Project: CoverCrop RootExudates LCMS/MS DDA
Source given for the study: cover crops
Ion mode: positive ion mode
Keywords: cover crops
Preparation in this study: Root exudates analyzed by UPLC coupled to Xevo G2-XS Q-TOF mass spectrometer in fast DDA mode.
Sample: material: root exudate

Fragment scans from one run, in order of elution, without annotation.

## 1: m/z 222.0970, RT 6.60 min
69.072 76
77.037 76
91.058 175
95.084 67
105.070 143
115.055 114
119.090 70
128.071 82
135.047 82
141.070 137
144.089 88
165.060 199
165.074 318
165.080 120
166.076 207
169.100 67
176.053 82
178.087 134
192.078 126
194.108 146
195.099 111
204.070 120
205.074 70
206.094 199
206.131 172
207.106 999
208.113 397
220.112 275

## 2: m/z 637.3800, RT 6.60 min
134.061 221
151.063 949
152.071 999
153.075 50

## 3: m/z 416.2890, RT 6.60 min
100.107 255
105.079 244
112.109 287
119.095 200
149.138 261
156.076 205
159.116 211
164.074 228
173.130 244
201.165 999
206.131 222
207.116 283
224.125 283
230.054 283
271.208 361
275.135 222
281.191 233
315.132 305
316.231 233
328.159 516
332.221 211
334.848 355
373.229 211
375.032 211
375.137 233
375.172 341
375.230 244
399.223 211

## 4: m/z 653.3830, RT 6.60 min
104.048 81
109.102 41
133.053 36
134.060 252
139.080 39
151.063 999
151.085 103
152.071 708
152.079 166
172.126 68
173.137 56
179.110 35
190.134 35
199.112 42
205.171 88
207.178 45
219.137 78
221.169 40
249.189 79
249.202 87
267.172 53
301.153 52
387.206 164
387.219 88
388.204 50
573.350 50
610.949 37
653.380 354

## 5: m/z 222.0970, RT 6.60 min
78.039 91
91.053 158
93.070 98
95.083 144
108.098 91
117.075 95
122.948 105
141.098 123
148.032 91
152.056 88
158.063 105
163.116 127
165.070 120
166.076 134
166.090 84
178.946 95
180.103 91
191.008 215
192.076 127
192.095 141
193.113 95
205.099 113
206.071 127
206.099 176
207.103 999
208.087 84
208.125 155
220.122 123

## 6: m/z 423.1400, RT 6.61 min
105.034 75
134.073 55
157.102 55
161.140 77
163.083 70
173.048 934
203.114 117
216.145 60
218.129 60
225.131 73
242.128 87
245.117 999
246.116 62
246.123 123
251.114 68
263.131 78
276.855 130
291.217 122
293.215 55
305.173 55
309.102 62
315.118 75
367.217 55
387.195 60
390.204 57
394.165 112
405.312 75
423.143 60

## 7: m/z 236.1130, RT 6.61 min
130.086 32
173.137 41
194.103 105
206.100 128
208.113 73
209.128 32
219.104 46
220.115 219
221.122 999
222.123 61
222.134 117

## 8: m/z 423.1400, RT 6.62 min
93.069 110
131.085 78
151.008 103
173.046 999
173.096 54
173.136 129
174.044 68
174.053 99
174.131 55
183.069 52
189.103 58
201.182 79
205.126 54
219.123 66
245.115 845
246.113 52
249.147 72
254.100 72
273.101 90
281.151 71
285.147 84
292.981 51
311.222 55
382.171 66
394.161 133
405.232 74
405.253 60
406.324 59

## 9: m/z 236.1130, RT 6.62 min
81.072 30
92.059 33
119.090 79
141.081 40
145.065 58
149.063 46
167.089 41
179.085 61
180.089 53
190.156 58
191.163 53
193.102 53
195.114 33
205.083 33
206.094 39
208.109 54
218.012 37
220.112 142
221.121 999
222.126 118

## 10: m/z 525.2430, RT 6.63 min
217.107 547
227.130 890
239.074 531
255.096 562
283.183 547
311.170 874
329.181 562
337.092 547
346.179 827
367.322 547
384.228 484
389.147 484
391.316 640
393.180 531
405.222 468
409.157 999
409.205 827
410.132 749
421.306 640
425.265 437
425.300 547
451.042 453
452.210 468
455.750 531
484.265 906
485.321 687
516.796 547
517.772 515

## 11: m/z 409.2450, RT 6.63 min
136.079 236
139.921 236
147.047 345
157.098 790
157.106 550
162.034 291
179.101 218
191.140 263
196.172 218
198.040 309
204.145 518
207.137 291
215.155 536
225.149 999
249.163 800
250.117 254
267.178 382
268.077 300
273.145 227
280.140 227
287.793 263
296.156 291
326.174 245
327.164 254
368.169 409
369.206 482
373.244 454
391.264 354

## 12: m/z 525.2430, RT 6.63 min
193.118 359
204.095 255
259.113 999
295.140 261
303.245 261
322.156 294
337.267 431
345.155 255
347.155 248
352.792 229
360.226 496
386.120 209
396.183 268
407.265 287
409.188 216
409.316 307
434.290 229
453.288 261
483.283 235
484.275 437
485.242 452
485.280 318
485.299 562
507.200 222
507.278 398
508.248 242
508.278 307
508.301 284

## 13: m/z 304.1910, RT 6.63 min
95.092 82
105.033 45
125.096 44
138.053 53
145.055 44
153.089 51
163.081 59
167.095 63
169.085 34
173.137 59
181.092 65
189.158 43
200.078 82
203.147 49
206.117 45
222.148 999
223.147 68
223.157 60
228.146 31
246.238 54
286.123 44
286.140 31
286.179 30
286.260 79

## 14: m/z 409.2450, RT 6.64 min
80.066 236
85.069 118
93.071 181
95.052 212
126.053 118
148.924 118
149.061 173
157.103 999
158.104 197
171.080 118
173.142 165
199.075 114
232.117 177
238.146 130
239.176 145
242.112 142
277.062 130
280.236 153
345.144 305
345.156 118
368.198 157
369.171 161
369.181 313
373.235 161
391.009 185
391.256 169
392.285 197
409.246 223

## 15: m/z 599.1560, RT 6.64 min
71.052 32
85.030 47
105.031 35
109.028 42
129.052 35
133.097 59
134.062 30
147.065 34
187.070 33
314.091 32
319.221 33
331.080 213
396.713 30
417.120 38
439.076 36
453.084 34
453.119 999
454.118 173
455.158 54
477.140 435
478.138 38
527.402 31
539.146 31
559.216 74
559.232 181
559.713 44

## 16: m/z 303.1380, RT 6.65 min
81.070 125
105.070 181
107.087 597
107.093 113
109.098 135
123.083 168
123.122 145
134.098 125
153.091 179
157.108 119
161.108 148
162.067 119
162.142 109
181.085 228
181.098 174
191.149 185
201.127 129
218.948 201
220.955 168
222.147 999
222.156 414
228.148 178
243.130 222
243.150 165
257.213 205
285.238 211
286.254 131
286.265 126

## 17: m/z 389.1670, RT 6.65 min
91.054 133
103.075 141
114.095 219
119.088 345
124.091 172
135.061 129
141.087 164
156.112 133
158.113 137
176.036 153
177.131 129
215.071 133
259.105 153
267.061 176
270.189 149
294.129 188
306.952 313
328.201 223
330.186 200
341.161 129
343.184 232
343.197 202
345.207 999
345.218 347
345.306 133
349.194 270
365.167 129
371.182 266

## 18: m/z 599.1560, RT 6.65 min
85.030 60
105.033 83
109.034 52
129.057 170
187.063 74
226.057 48
279.155 66
281.198 57
313.069 74
319.235 88
331.087 79
339.163 57
388.275 116
403.105 52
427.123 80
433.697 48
453.101 294
453.118 999
453.135 202
454.108 67
454.124 175
476.963 59
477.133 285
507.336 87
559.228 260
559.731 57
566.269 50
581.357 52

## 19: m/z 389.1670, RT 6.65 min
83.054 216
109.099 539
119.078 201
119.088 546
123.125 345
124.118 216
134.101 237
150.094 201
161.096 273
175.113 194
198.197 905
214.140 367
215.184 216
224.104 287
225.138 180
235.190 194
303.136 323
309.120 230
339.172 237
343.189 999
344.159 309
345.202 754
345.214 424
346.212 382
348.204 187
348.229 575
363.234 201
371.198 251

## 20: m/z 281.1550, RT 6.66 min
55.055 83
55.058 31
83.088 498
89.035 999
95.058 33
113.098 36
119.085 35
134.098 60
135.082 33
143.091 38
211.145 72
264.171 34

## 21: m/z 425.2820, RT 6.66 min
59.045 367
59.050 358
71.038 183
99.048 202
109.094 196
117.090 724
117.095 390
121.104 190
161.097 263
181.086 208
209.144 196
215.147 373
224.168 214
265.167 287
280.155 214
281.143 269
287.045 171
305.191 263
306.088 202
307.172 202
331.210 220
344.189 251
365.142 202
379.151 287
385.168 226
407.301 379
408.254 226
425.277 999

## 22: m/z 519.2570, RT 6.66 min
105.036 279
125.101 221
151.122 311
161.083 221
201.089 232
233.141 316
237.114 227
239.101 342
265.114 237
279.148 227
280.148 232
297.166 348
298.156 406
323.144 242
342.169 255
360.172 239
371.199 295
372.122 353
384.186 227
403.231 342
420.260 295
422.242 248
433.217 279
478.196 269
501.278 999
502.253 290
502.276 221
519.253 817

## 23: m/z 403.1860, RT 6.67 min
89.065 549
105.059 274
112.115 411
140.030 245
143.085 245
176.077 382
177.134 294
178.128 255
185.131 333
193.124 343
203.181 255
213.168 294
227.156 402
239.053 431
259.134 294
264.079 245
277.193 372
303.168 362
315.136 441
329.180 470
343.111 441
346.039 323
346.146 294
351.219 382
363.169 999
363.231 421
364.163 284
384.689 480

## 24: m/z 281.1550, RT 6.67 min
55.052 75
55.057 143
83.082 239
83.088 464
84.090 120
89.035 999
89.040 356
90.033 39
91.057 81
114.095 41
117.027 69
121.110 68
133.075 35
156.184 60
166.060 35
166.970 45
171.112 69
171.122 41
175.161 45
179.081 43
199.155 61
203.050 38
208.123 36
209.043 35
245.180 41
252.117 52
263.174 60
264.171 63

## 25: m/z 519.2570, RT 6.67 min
105.037 209
130.038 251
153.135 447
205.042 184
209.139 341
211.176 391
264.103 263
279.133 306
279.142 291
297.154 999
306.149 190
309.191 223
326.176 184
329.176 206
341.161 502
391.218 335
393.281 179
397.100 229
427.212 346
433.129 480
443.223 246
455.258 184
468.271 285
472.280 246
479.139 251
498.255 251
501.250 234
501.265 423

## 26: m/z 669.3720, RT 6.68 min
134.062 261
151.061 794
151.072 495
152.068 348
152.075 222
153.094 75
175.157 58
187.153 46
191.149 92
207.143 121
217.154 58
219.132 55
231.141 57
235.174 86
303.171 46
303.184 92
363.209 60
387.207 347
388.206 49
389.214 80
389.255 56
390.208 55
391.177 51
525.704 51
570.231 51
629.204 51
629.378 54
669.380 999

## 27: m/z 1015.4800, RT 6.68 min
600.275 39
601.304 88
657.583 54
807.421 999
808.417 244
922.168 35
934.284 33
957.492 32
985.446 38
985.490 125
986.498 81
996.931 33
999.872 77

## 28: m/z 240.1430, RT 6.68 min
81.072 194
95.088 218
131.074 189
143.086 164
157.091 194
159.027 194
167.056 398
170.098 227
171.106 605
172.111 311
182.096 238
183.107 218
186.123 170
196.110 227
196.119 156
197.119 516
209.124 156
210.127 999
211.127 205
211.139 808
212.129 142
212.152 137
223.143 199
224.137 299
224.152 559
225.108 204
225.142 297
225.152 676

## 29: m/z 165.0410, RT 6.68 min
77.028 183
81.068 229
83.057 165
84.017 247
84.956 495
89.039 183
93.067 174
95.081 257
102.854 559
106.054 220
108.067 183
109.065 202
109.085 165
115.051 165
115.059 506
124.084 192
135.047 257
139.052 481
139.059 390
140.055 999
163.015 211
163.047 189
163.054 150

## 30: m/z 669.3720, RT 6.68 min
104.048 53
133.056 42
134.062 203
151.064 999
152.068 268
152.078 213
173.137 33
191.142 43
207.134 78
207.144 57
208.138 35
208.150 32
219.136 38
237.147 52
247.168 32
309.072 35
353.249 33
387.203 169
388.217 46
483.318 38
563.282 52

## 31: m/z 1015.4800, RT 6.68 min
599.269 82
800.146 31
807.417 999
808.393 45
808.427 278
809.437 114
852.447 60
866.452 39
970.395 33
985.428 37
985.470 115
986.444 45
986.500 86

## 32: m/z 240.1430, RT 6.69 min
67.056 163
88.078 168
91.053 186
105.072 218
137.030 313
138.992 195
143.092 268
144.080 163
157.087 177
170.103 445
171.105 532
171.113 226
172.114 395
182.101 247
196.107 200
196.117 164
198.133 209
204.147 245
209.120 213
210.136 999
211.128 182
211.138 760
212.146 195
225.150 279
225.160 224
226.119 200
238.125 159
238.164 182

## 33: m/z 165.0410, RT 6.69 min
65.036 202
81.074 404
83.062 258
84.956 236
99.100 258
107.049 247
108.083 281
115.057 528
117.073 393
121.064 471
136.086 213
139.059 517
140.050 999
150.039 797
162.050 258
163.053 269
163.068 281

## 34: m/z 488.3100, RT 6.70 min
67.056 195
105.065 244
135.121 359
159.010 371
167.113 231
189.166 548
191.104 250
205.155 384
207.175 475
241.181 201
243.183 219
247.042 225
269.180 280
296.161 256
303.182 262
325.186 201
334.096 238
375.267 256
404.216 292
434.314 451
442.263 268
452.329 713
460.234 250
470.245 274
470.290 359
470.337 250
471.351 320
488.306 999

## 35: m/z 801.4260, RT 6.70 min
107.090 35
134.057 36
134.062 94
147.088 43
151.064 455
152.071 274
219.138 63
247.184 49
249.195 32
265.186 39
321.960 27
381.102 36
383.210 29
387.204 320
388.214 52
429.234 29
435.212 45
439.156 37
465.294 53
519.242 34
519.262 94
581.223 62
679.990 67
685.399 43
692.250 48
783.415 32
783.459 36
801.437 999

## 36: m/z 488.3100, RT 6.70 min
120.086 384
151.068 354
160.129 369
189.175 406
205.160 703
205.171 369
207.181 539
208.185 686
247.149 871
248.189 435
252.201 517
257.146 362
267.093 369
282.203 318
296.220 339
347.204 443
412.309 524
429.307 317
442.344 827
443.319 332
448.126 421
453.319 398
469.744 384
470.285 435
470.329 714
471.283 406
480.762 672
488.304 999

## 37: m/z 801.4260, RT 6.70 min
105.059 53
133.051 59
134.064 33
134.070 38
151.066 439
152.066 103
152.075 160
207.065 44
207.140 61
220.139 33
247.181 35
265.176 31
336.192 41
387.203 113
387.213 46
429.215 33
465.255 35
501.333 51
520.255 38
559.216 68
564.209 59
647.093 35
669.383 41
698.379 45
740.712 35
761.274 31
765.175 30
801.436 999

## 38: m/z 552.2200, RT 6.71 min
119.096 476
125.063 452
153.060 369
181.097 313
193.139 393
195.100 464
205.066 333
221.138 345
257.056 393
261.195 678
335.206 404
368.244 369
392.220 559
394.278 452
407.331 321
410.198 737
431.434 428
437.313 309
452.142 321
453.332 535
491.226 547
510.212 642
511.268 506
511.289 999
511.360 523
512.331 357
514.784 845
544.756 333

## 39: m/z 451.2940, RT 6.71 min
109.101 139
119.090 152
121.103 267
143.089 173
145.103 227
145.110 166
147.114 240
147.122 271
149.131 179
157.105 208
159.119 357
161.131 234
173.135 200
175.140 141
175.150 326
177.166 239
185.134 254
187.149 632
199.151 391
205.154 185
205.163 753
213.122 151
213.135 395
231.140 999
365.257 148
433.305 349
433.323 348
434.315 140

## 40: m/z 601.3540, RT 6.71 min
121.104 209
133.057 192
145.102 250
157.102 209
175.150 299
189.168 238
205.159 981
206.166 206
207.189 165
213.131 259
223.172 619
231.141 999
231.151 185
391.265 223
397.300 185
404.306 236
433.310 370
441.329 177
451.327 848
452.325 343
469.318 263
469.334 677
469.515 226
470.342 352
560.233 442
573.382 219
583.369 617
584.369 214

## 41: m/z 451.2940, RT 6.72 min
95.086 138
119.087 228
121.100 176
133.104 134
135.119 181
145.103 353
147.118 536
149.141 162
159.116 237
171.117 155
173.140 140
175.147 446
177.166 166
183.117 122
185.134 157
187.152 244
203.142 206
205.158 779
209.130 125
211.155 197
213.125 540
213.135 192
227.144 182
229.123 156
231.140 999
433.309 459
433.326 198
434.320 160

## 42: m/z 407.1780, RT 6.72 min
100.113 399
119.088 266
133.110 999
146.076 409
153.090 371
155.066 342
159.118 485
185.134 295
193.159 371
211.161 323
219.148 504
225.070 799
225.168 266
237.170 295
241.030 257
249.134 418
265.155 571
277.163 418
279.004 276
298.144 314
320.179 257
333.241 342
345.209 285
362.260 266
367.171 580
367.232 266
373.228 342
390.229 257

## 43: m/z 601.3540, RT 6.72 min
131.091 231
147.121 287
187.148 285
203.149 158
205.161 951
213.128 271
223.169 498
229.165 188
231.139 550
385.277 164
415.305 361
421.305 166
433.294 145
433.310 285
433.330 147
434.314 354
451.323 999
452.325 326
465.303 147
469.334 687
470.323 208
552.251 152
573.379 160
583.358 257
583.378 384
584.355 138
584.377 203
585.245 147

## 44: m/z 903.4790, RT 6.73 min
133.050 32
145.051 46
203.139 94
203.149 91
249.183 159
250.187 47
267.199 102
325.179 51
433.317 118
451.325 272
469.332 999
470.337 302
487.343 753
488.345 171
555.359 61
573.357 231
574.364 104
591.371 619
592.370 238
601.378 219
602.379 73
609.378 176
610.397 69
619.387 128
619.407 55
620.381 37
723.421 107
724.401 48

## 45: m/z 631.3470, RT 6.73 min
147.115 52
175.144 50
203.143 49
205.160 89
223.171 261
267.199 71
287.180 45
327.152 60
359.235 81
400.109 93
423.350 50
433.323 86
451.310 77
451.329 108
468.308 43
469.332 999
470.333 98
473.734 64
478.125 49
485.287 53
510.329 55
534.164 59
552.736 92
573.404 55
585.445 53
591.374 312
591.413 47
593.791 57

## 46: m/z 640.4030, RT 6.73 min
110.064 31
134.060 471
152.071 999
153.085 39
483.313 42
587.347 34
640.406 52

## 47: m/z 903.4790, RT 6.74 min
127.038 76
203.145 301
203.156 105
249.178 79
249.190 144
267.190 77
433.327 64
441.329 70
451.309 126
451.327 347
469.330 999
469.355 194
470.321 80
470.343 254
487.344 787
488.354 167
555.344 90
573.356 225
574.368 161
591.367 456
592.374 301
601.386 190
609.383 164
619.388 164
620.390 67
723.310 68
763.427 64
903.489 138

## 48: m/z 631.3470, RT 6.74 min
101.097 178
125.099 277
145.109 277
200.156 160
203.145 325
261.037 193
267.185 174
327.337 169
346.084 155
355.255 188
361.193 197
394.280 178
395.245 164
418.177 357
421.315 155
433.325 352
451.053 207
451.326 305
469.326 999
469.346 589
470.345 216
567.722 183
583.327 164
591.353 286
591.379 362
613.305 207
614.176 155
623.341 240

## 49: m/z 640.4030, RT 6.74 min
134.060 636
135.127 90
151.063 121
152.071 999
165.080 96
174.139 87
202.098 198
269.991 130
301.084 127
307.144 79
321.142 212
331.229 110
340.207 102
362.238 96
367.666 79
436.307 178
447.770 85
455.357 124
503.137 231
554.238 85
559.264 96
569.305 82
575.684 119
579.349 82
584.040 102
619.851 79
622.228 93
622.845 141

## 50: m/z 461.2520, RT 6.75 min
133.106 87
145.072 80
147.126 115
163.084 165
187.122 211
191.108 87
215.095 80
223.146 96
245.156 87
257.200 110
267.173 108
283.167 457
284.178 188
288.118 151
298.118 80
301.187 394
315.108 85
323.208 96
373.244 108
389.249 280
390.244 99
390.257 145
407.258 200
415.055 96
421.174 96
425.266 179
443.247 108
461.251 999

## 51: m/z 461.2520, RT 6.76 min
109.106 181
125.101 155
135.120 162
147.117 170
187.144 151
213.132 181
223.145 202
243.150 166
265.152 165
265.164 172
273.188 140
283.162 479
283.173 999
283.183 325
284.169 168
301.178 528
302.174 159
314.234 185
380.167 177
398.269 196
401.261 185
407.255 144
408.259 285
416.136 178
420.192 310
421.189 156
425.253 314
443.287 262
